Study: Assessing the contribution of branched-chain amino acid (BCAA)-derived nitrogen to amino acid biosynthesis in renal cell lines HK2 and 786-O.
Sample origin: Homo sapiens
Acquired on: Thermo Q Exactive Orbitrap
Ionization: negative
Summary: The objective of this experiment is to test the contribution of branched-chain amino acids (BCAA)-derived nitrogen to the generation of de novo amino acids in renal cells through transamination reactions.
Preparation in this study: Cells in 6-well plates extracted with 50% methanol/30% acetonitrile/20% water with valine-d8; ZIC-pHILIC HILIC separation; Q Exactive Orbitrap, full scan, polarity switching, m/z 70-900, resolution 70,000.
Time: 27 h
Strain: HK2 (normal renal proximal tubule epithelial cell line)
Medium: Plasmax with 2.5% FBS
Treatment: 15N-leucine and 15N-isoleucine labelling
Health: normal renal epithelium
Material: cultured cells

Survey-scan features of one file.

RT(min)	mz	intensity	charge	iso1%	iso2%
8.34	400.867	1.0e5	-	-	-
8.37	85.029	2.7e5	-	-	-
8.37	162.959	2.6e5	-	-	-
8.37	185.154	1.3e5	-	-	-
8.37	277.050	7.2e4	-	-	-
8.39	125.900	7.7e5	-	-	-
8.39	96.969	6.5e5	-	-	-
8.39	103.999	5.1e5	-	-	-
8.39	173.957	3.8e5	1	17	8
8.39	223.797	3.4e5	-	-	-
8.39	174.954	2.6e5	-	-	-
8.39	94.993	7.1e4	-	-	-
8.39	280.028	6.7e4	-	-	-
8.41	228.931	3.5e5	-	-	-
8.41	213.078	1.3e5	-	-	-
8.43	312.913	6.9e4	-	-	-
8.43	195.059	6.8e4	-	-	-
8.45	178.815	2.7e5	-	-	-
8.45	80.917	1.7e5	-	-	-
8.45	166.957	1.1e5	-	-	-
8.45	131.046	9.9e4	-	-	-
8.45	206.949	7.2e4	-	-	-
8.47	157.123	1.0e6	-	-	-
8.47	96.969	6.2e5	-	-	-
8.47	90.971	3.9e5	-	-	-
8.47	180.812	1.4e5	-	-	-
8.47	206.046	6.7e4	-	-	-
8.49	101.024	3.2e5	-	-	-
8.49	302.072	9.7e4	-	-	-
8.49	239.076	7.6e4	-	-	-
8.49	177.040	5.8e4	-	-	-
8.54	176.817	1.9e5	-	-	-
8.54	118.051	1.6e5	-	-	-
8.54	94.993	7.3e4	-	-	-
8.56	146.024	2.3e5	-	-	-
8.58	96.969	6.4e5	-	-	-
8.58	96.977	2.7e5	-	-	-
8.58	216.035	2.2e5	1	12	-
8.60	122.967	1.3e5	-	-	-
8.60	117.928	1.0e5	-	-	-
